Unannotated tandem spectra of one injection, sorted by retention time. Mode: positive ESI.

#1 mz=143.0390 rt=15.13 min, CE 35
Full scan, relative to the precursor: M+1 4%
TALL (50-100%): 120.0234
MEDIUM (10-50%): 97.0077
SHORT (0-10%): 143.0398 98.0605 102.0125 76.9383 97.1015

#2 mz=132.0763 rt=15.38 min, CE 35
TALL (50-100%): 90.0553 86.0966 132.0766
MEDIUM (10-50%): 86.0601 89.9683 129.1011 99.1166

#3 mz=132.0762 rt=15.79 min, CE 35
TALL (50-100%): 86.0969
MEDIUM (10-50%): 132.0765 90.0553 87.1043 126.8894 85.9312

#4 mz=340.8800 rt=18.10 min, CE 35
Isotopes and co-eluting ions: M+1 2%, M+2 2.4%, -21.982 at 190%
TALL (50-100%): 128.9532
SHORT (0-10%): 234.9170 91.2839

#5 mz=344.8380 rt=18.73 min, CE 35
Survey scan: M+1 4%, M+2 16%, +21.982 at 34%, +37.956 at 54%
TALL (50-100%): 176.8748 160.9008

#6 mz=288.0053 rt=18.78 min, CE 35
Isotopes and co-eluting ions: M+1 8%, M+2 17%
TALL (50-100%): 243.9805
MEDIUM (10-50%): 119.0859 91.2839 182.4225 55.7346 59.1325 87.8397 147.3965 53.7048 59.3043 56.5642

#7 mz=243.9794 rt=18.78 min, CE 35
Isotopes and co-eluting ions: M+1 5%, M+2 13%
TALL (50-100%): 78.6946 240.6012 102.5782 238.4115 90.2111 190.7860 66.2327

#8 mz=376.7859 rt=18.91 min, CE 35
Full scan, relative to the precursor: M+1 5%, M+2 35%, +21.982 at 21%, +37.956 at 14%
TALL (50-100%): 176.8748

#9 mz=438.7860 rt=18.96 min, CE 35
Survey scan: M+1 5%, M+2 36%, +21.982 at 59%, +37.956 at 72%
TALL (50-100%): 176.8747

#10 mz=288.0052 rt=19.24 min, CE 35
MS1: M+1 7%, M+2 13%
TALL (50-100%): 243.9821
MEDIUM (10-50%): 202.9442 72.4935 248.5359 143.4272

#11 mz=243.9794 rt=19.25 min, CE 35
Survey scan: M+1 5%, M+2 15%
TALL (50-100%): 174.5737 56.0586 62.3650 72.4192 63.7766

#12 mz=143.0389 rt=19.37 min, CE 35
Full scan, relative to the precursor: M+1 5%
TALL (50-100%): 120.0234
MEDIUM (10-50%): 97.0076
SHORT (0-10%): 143.0397

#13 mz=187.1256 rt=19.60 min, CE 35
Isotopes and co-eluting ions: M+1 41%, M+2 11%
TALL (50-100%): 88.0217 187.1261
MEDIUM (10-50%): 123.0806 88.0171 77.0186

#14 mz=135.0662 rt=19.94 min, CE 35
TALL (50-100%): 87.3043 50.1284 51.5504 72.9100 66.0823 51.8567 60.0887

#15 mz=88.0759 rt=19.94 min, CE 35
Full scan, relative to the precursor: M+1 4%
TALL (50-100%): 72.0812
MEDIUM (10-50%): 73.0845 82.0617 51.2476 73.1866 61.8067

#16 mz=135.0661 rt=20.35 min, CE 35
TALL (50-100%): 60.3166 87.0681 58.5126 67.6723 79.4391 63.7911 84.4078

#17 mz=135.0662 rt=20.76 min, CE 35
TALL (50-100%): 127.7723 84.2478 73.4697 124.1296 55.9966 58.7955 59.1747 60.5276

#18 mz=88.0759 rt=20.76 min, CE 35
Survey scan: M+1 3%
TALL (50-100%): 72.0812
MEDIUM (10-50%): 82.2361 58.6594 84.0632

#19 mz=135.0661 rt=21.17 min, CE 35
TALL (50-100%): 86.5260 117.6869 98.5836 56.3240 69.1785 53.6683 54.6831

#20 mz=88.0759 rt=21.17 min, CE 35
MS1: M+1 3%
TALL (50-100%): 72.0813
MEDIUM (10-50%): 65.9547 50.7551 61.2184

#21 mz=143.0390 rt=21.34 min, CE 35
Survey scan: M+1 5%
TALL (50-100%): 120.0234
MEDIUM (10-50%): 97.0076
SHORT (0-10%): 143.0397 78.9976 98.0601

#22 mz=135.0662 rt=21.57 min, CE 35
TALL (50-100%): 91.2858 88.2368 79.9883

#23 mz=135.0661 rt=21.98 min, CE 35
TALL (50-100%): 101.5714 91.0548 60.2113

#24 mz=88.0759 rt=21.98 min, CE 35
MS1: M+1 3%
TALL (50-100%): 72.0812
MEDIUM (10-50%): 56.8566 69.5367 54.5301

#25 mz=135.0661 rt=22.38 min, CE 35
TALL (50-100%): 91.0548 89.9023 67.2391 54.0698 116.5567 62.7724 102.8242 56.2818 64.5618

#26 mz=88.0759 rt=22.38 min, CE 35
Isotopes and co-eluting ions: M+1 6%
TALL (50-100%): 72.0811
MEDIUM (10-50%): 59.9842 69.8120 51.9038 64.4410

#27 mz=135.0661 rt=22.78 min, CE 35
TALL (50-100%): 61.9802 119.4374 81.3100 64.0844 62.2034

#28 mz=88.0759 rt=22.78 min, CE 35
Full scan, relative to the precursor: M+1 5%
TALL (50-100%): 72.0813
MEDIUM (10-50%): 51.1862 83.2901 71.5710 82.7729 82.0181 79.6098

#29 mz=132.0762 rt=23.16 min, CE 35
TALL (50-100%): 90.0553 132.0766 86.0966
MEDIUM (10-50%): 114.0551 86.0604

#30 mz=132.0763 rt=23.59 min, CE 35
TALL (50-100%): 86.0967 90.0553 132.0762
MEDIUM (10-50%): 100.9525 91.1189 55.0416 56.9339

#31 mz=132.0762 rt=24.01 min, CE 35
TALL (50-100%): 132.0768 86.0966 90.0555
MEDIUM (10-50%): 86.0603

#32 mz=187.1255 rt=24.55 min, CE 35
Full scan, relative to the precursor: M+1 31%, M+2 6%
TALL (50-100%): 88.0217 187.1259
MEDIUM (10-50%): 83.0858 120.1299 77.9925

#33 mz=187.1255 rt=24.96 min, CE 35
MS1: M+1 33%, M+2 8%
TALL (50-100%): 88.0219 187.1266
MEDIUM (10-50%): 83.0865 103.1425

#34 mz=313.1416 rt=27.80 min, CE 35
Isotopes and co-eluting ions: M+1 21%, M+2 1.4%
TALL (50-100%): 91.0544
MEDIUM (10-50%): 149.0229 193.1330
SHORT (0-10%): 176.1071 221.1277 239.1393 91.0312 164.1062 194.1179 56.0502

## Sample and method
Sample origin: Mus musculus
Mass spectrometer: Thermo Q Exactive Orbitrap
Preparation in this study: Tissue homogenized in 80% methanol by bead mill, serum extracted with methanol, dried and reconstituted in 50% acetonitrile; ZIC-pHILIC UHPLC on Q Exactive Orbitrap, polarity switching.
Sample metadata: health: normal pregnancy (euglycemic); time: embryonic day 15; material: fetal brain; genotype: wild type dam; treatment: 13C-glucose infusion of dam for 3 hours
Dataset: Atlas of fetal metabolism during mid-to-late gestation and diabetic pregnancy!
